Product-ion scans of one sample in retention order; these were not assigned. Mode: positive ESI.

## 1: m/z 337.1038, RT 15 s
(337.1051;100)
(243.0022;15)
(231.0023;11)
(242.0052;11)
(230.0057;8)
(261.0125;5)
(273.0128;3)
(260.0163;3)
(173.0298;3)
(291.0186;3)
(143.0184;3)
(244.0043;3)
(290.0268;3)
(203.0393;3)
(272.0157;2)
(158.0243;2)
(249.0121;2)
(241.0046;2)
(277.0096;2)
(232.0049;1)
(211.9969;1)
(90.9765;1)
(193.0025;1)
(262.0142;1)
(155.0190;1)
(62.9821;1)
(277.0387;1)
(255.0021;1)

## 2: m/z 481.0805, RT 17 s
(301.0161;100)
(198.9853;98)
(228.9961;35)
(180.9746;21)
(302.0179;21)
(240.9960;15)
(199.9864;14)
(210.9853;14)
(216.9962;13)
(319.0259;11)
(252.9954;5)
(229.9968;5)
(271.0060;4)
(259.0065;3)
(140.0681;3)

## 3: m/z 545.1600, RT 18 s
(365.1059;100)
(305.0710;32)
(245.0507;26)
(366.1094;15)
(203.0535;14)
(227.0400;8)
(306.0739;8)
(246.0522;5)
(185.0292;5)
(263.0616;4)
(317.0708;4)
(85.0286;3)
(143.0193;3)
(425.1133;3)
(155.0188;3)

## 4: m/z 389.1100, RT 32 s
(389.1046;100)
(329.0841;22)
(140.0682;9)
(173.0117;4)
(163.0752;4)
(127.0384;4)
(133.0489;3)
(74.0965;3)
(161.0186;3)
(97.0283;2)
(273.0995;2)
(273.0643;2)
(58.8953;2)

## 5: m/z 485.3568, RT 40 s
(184.1695;100)
(140.0681;69)
(485.3578;34)
(84.0808;12)
(185.1729;10)
(423.2011;4)
(169.0970;4)

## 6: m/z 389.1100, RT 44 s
(389.1046;100)
(140.0680;18)
(74.0965;14)
(163.0755;13)
(329.0840;6)
(215.0595;5)
(159.8998;4)
(287.3018;4)
(327.7650;4)
(157.0834;4)
(379.3585;3)
(71.9370;3)

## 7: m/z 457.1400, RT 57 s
(245.0696;100)
(217.0750;63)
(199.0641;61)
(381.1224;38)
(140.0682;23)
(227.0593;17)
(297.0333;16)
(257.0338;15)
(363.1105;15)
(263.0798;13)
(246.0729;8)
(235.0850;8)
(239.0227;8)
(382.1250;4)
(218.0785;4)

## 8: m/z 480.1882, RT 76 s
(303.0857;100)
(304.0867;18)
(151.0393;14)
(123.0443;9)

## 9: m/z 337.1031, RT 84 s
(337.1034;100)
(184.1696;74)
(84.0807;5)
(139.0384;3)

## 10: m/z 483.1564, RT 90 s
(321.1005;100)
(283.1512;75)
(167.0703;58)
(339.1106;55)
(363.1121;48)
(283.1151;46)
(303.0888;18)
(303.1426;11)
(223.0934;10)
(140.0679;9)
(147.0439;9)
(137.0600;9)
(102.0914;8)
(322.1059;8)
(179.0714;7)
(268.0810;7)
(340.1164;6)
(284.1526;6)
(124.0397;6)
(139.0389;6)
(123.0439;5)
(463.9858;5)
(65.0948;4)
(56.0284;4)

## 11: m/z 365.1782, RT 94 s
(365.1784;100)
(347.1677;95)
(348.1711;18)
(167.0703;4)

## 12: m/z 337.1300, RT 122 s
(232.0707;100)
(305.0988;24)
(233.0742;13)
(306.1032;5)
(169.0497;4)

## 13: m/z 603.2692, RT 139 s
(245.0695;100)
(415.1638;92)
(263.0799;43)
(227.0589;20)
(416.1673;18)
(246.0731;9)
(264.0836;4)

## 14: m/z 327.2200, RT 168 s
(95.0856;100)
(155.1066;97)
(291.1948;95)
(207.1017;92)
(149.0597;88)
(125.0961;79)
(293.1747;77)
(123.0804;75)
(163.1119;74)
(107.0856;73)
(81.0701;73)
(99.0442;67)
(93.0700;67)
(109.1012;64)
(127.1118;64)
(193.1224;58)
(153.0912;54)
(71.0495;52)
(99.0805;52)
(97.0648;52)
(121.1013;51)
(119.0855;51)
(109.0648;51)
(137.0598;49)
(135.0804;48)
(111.0805;48)
(149.0961;48)
(133.1011;48)

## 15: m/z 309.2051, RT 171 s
(309.2035;100)
(291.1942;98)
(99.0441;94)
(163.1118;60)
(273.1847;52)
(125.0961;51)
(123.0804;51)
(107.0855;46)
(205.1223;41)
(109.0648;40)
(93.0699;39)
(165.0910;39)
(95.0855;36)
(71.0494;34)
(119.0855;33)
(83.0493;32)
(121.1012;32)
(147.1168;32)
(99.0805;31)
(81.0700;30)
(149.0962;30)
(223.1327;30)
(85.0649;30)
(127.1118;30)
(127.0752;29)
(145.1012;29)
(153.0910;27)
(133.1011;27)

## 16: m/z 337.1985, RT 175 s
(337.1980;100)
(107.0855;8)
(125.0961;8)
(95.0855;7)
(123.0805;7)
(93.0699;6)
(319.1894;5)
(109.1013;5)
(109.0648;5)
(99.0441;5)
(95.0490;5)
(81.0700;5)
(111.0804;5)
(209.1171;5)
(149.0960;5)
(153.0908;5)
(119.0854;5)
(137.0961;5)
(121.1011;5)
(85.0649;4)
(135.0800;4)
(133.1008;4)
(155.1068;4)
(167.1065;4)
(83.0493;4)
(105.0335;4)
(127.1114;4)
(71.0494;4)

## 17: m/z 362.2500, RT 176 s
(125.0961;100)
(291.1948;94)
(107.0855;91)
(167.0704;91)
(95.0855;89)
(81.0700;83)
(249.1850;75)
(121.1011;69)
(109.1012;69)
(93.0699;68)
(99.0805;64)
(163.1117;63)
(155.1066;61)
(123.0804;59)
(85.0648;58)
(127.1117;57)
(133.1012;54)
(111.0804;54)
(99.0440;54)
(193.1224;53)
(209.1173;52)
(151.1117;52)
(149.0962;52)
(109.0648;48)
(85.0286;46)
(135.0804;46)
(119.0855;44)
(147.1168;44)

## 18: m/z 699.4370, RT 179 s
(369.1946;100)
(370.1978;20)
(387.2050;19)
(229.0747;16)
(351.1849;10)
(269.1057;7)
(333.1736;6)
(247.0857;6)
(388.2095;4)

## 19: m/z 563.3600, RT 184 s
(563.3579;100)
(125.0959;14)
(59.0496;14)
(227.1277;12)
(447.2741;11)
(107.0856;10)
(99.0441;10)
(83.0494;9)
(265.1435;8)
(97.0648;8)
(163.1118;8)
(81.0701;8)
(109.0648;8)
(111.0803;7)
(93.0699;7)
(71.0494;7)
(97.1012;7)
(123.0805;7)
(95.0491;7)
(191.1062;6)
(153.0906;6)
(95.0855;6)
(283.1519;6)
(83.0858;6)
(85.0651;5)
(121.1013;5)
(143.1069;5)
(109.1013;5)

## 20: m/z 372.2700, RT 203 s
(81.0700;100)
(93.0699;99)
(109.1012;99)
(95.0855;98)
(107.0855;93)
(125.0961;83)
(167.1067;81)
(121.1013;65)
(67.0545;61)
(155.1066;50)
(97.1013;50)
(99.0805;50)
(109.0647;49)
(111.0805;47)
(137.0960;46)
(119.0856;45)
(55.0547;44)
(83.0857;44)
(149.0962;44)
(123.0802;44)
(133.1012;42)
(151.1119;40)
(135.1167;39)
(97.0648;38)
(147.1169;37)
(69.0702;36)
(99.0440;35)
(85.0649;35)

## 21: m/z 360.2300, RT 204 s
(125.0961;100)
(95.0855;92)
(189.1120;81)
(163.0753;81)
(307.1898;76)
(279.1951;75)
(99.0805;74)
(107.0856;74)
(81.0700;72)
(209.1172;67)
(155.1067;65)
(93.0699;61)
(109.1012;60)
(71.0858;57)
(121.1011;56)
(109.0648;52)
(153.0911;47)
(147.1170;45)
(97.1011;44)
(133.1012;44)
(123.0804;44)
(227.1275;44)
(67.0546;44)
(261.1845;42)
(119.0856;41)
(55.0547;41)
(135.1167;40)
(137.0962;38)

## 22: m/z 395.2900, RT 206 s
(125.0961;100)
(155.1066;86)
(107.0855;84)
(127.1117;81)
(353.2002;70)
(95.0855;68)
(93.0699;63)
(99.0441;63)
(209.1535;63)
(85.0650;61)
(123.0804;61)
(109.1013;59)
(81.0700;56)
(335.1885;56)
(173.1325;52)
(209.1169;51)
(371.2109;51)
(165.1275;50)
(295.2260;48)
(71.0494;48)
(119.0856;47)
(121.1012;47)
(189.1272;47)
(133.1011;46)
(109.0648;45)
(147.1168;44)
(99.0804;43)
(163.1119;42)

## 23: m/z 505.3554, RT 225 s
(505.3570;100)
(109.1012;43)
(95.0855;40)
(81.0701;37)
(107.0856;36)
(125.0961;34)
(93.0699;32)
(293.2103;25)
(121.1013;22)
(111.0805;21)
(69.0702;21)
(59.0496;21)
(67.0546;20)
(97.1012;20)
(133.1010;20)
(149.0962;20)
(119.0857;19)
(155.1066;19)
(127.1118;19)
(83.0857;19)
(151.1116;18)
(143.1070;18)
(147.1166;17)
(109.0648;17)
(99.0803;17)
(95.0491;17)
(135.1167;16)
(159.1172;16)

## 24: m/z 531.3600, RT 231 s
(95.0854;100)
(125.0960;99)
(81.0701;88)
(109.1012;76)
(107.0855;71)
(93.0698;70)
(97.1011;58)
(59.0495;58)
(123.0804;53)
(121.1011;52)
(99.0804;50)
(111.0806;49)
(69.0702;48)
(67.0546;44)
(97.0644;44)
(99.0440;44)
(227.1265;44)
(153.0907;44)
(133.1010;44)
(57.0704;44)
(71.0858;43)
(149.0593;41)
(55.0547;40)
(189.1124;39)
(151.1121;39)
(155.1066;38)
(447.3448;37)
(83.0855;36)

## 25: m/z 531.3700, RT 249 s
(531.3674;100)
(125.0961;29)
(81.0700;28)
(95.0855;28)
(89.0598;26)
(227.1278;26)
(109.1012;23)
(83.0857;22)
(93.0699;21)
(69.0702;19)
(123.0804;19)
(57.0704;18)
(97.1012;18)
(107.0855;17)
(67.0546;17)
(245.1379;17)
(149.0600;16)
(159.0442;15)
(111.0805;15)
(189.1125;13)
(55.0547;13)
(99.0804;13)
(83.0492;13)
(163.0753;12)
(121.1011;11)
(87.0441;11)
(153.0909;11)
(71.0858;11)

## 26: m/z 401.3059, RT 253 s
(401.3091;100)
(81.0701;40)
(95.0856;36)
(109.1013;32)
(93.0699;31)
(107.0857;24)
(121.1011;23)
(119.0855;22)
(135.1168;22)
(71.0858;19)
(207.1381;19)
(67.0546;19)
(125.0961;19)
(133.1009;18)
(99.0805;17)
(163.0752;17)
(69.0703;16)
(145.1013;16)
(383.2945;16)
(147.1166;16)
(123.1169;15)
(97.1012;14)
(367.2479;14)
(55.0548;14)
(157.1015;13)
(57.0705;13)
(175.1480;13)
(113.0964;13)

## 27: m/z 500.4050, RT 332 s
(459.3234;100)
(460.3270;34)
(209.1174;12)
(465.3574;10)
(81.0701;4)
(167.1068;3)
(191.1066;3)
(466.3608;3)
(149.0964;3)

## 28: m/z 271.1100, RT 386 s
(230.1404;100)
(231.1239;46)
(162.9977;13)
(135.0030;10)
(148.0866;10)
(130.8524;8)
(225.1122;8)
(64.9778;7)
(92.0482;7)
(183.1548;7)

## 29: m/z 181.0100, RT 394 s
(116.9719;100)
(139.9878;92)
(140.9958;18)
(140.0820;9)
(164.0818;9)
(98.9612;9)
(138.1024;8)
(141.0657;7)
(139.0978;6)
(125.9721;5)
(117.9807;4)
(57.9352;4)
(59.0609;3)
(139.0866;3)

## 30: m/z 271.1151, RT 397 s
(271.1149;100)
(230.1404;68)
(231.1242;27)
(135.0028;23)
(162.9981;17)
(184.8886;11)
(148.0869;8)
(149.0708;5)
(90.9766;4)
(124.0870;4)
(225.1093;4)
(104.0082;2)
(189.1136;2)
(64.9777;2)
(213.1121;2)

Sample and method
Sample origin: Homo sapiens
Instrument: Q Exactive
Study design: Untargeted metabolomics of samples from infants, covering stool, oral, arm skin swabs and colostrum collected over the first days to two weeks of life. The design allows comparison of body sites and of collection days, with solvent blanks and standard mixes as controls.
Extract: ethanol-water (9:1)
Time: day 6
Method: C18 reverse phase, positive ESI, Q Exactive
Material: arm skin swab
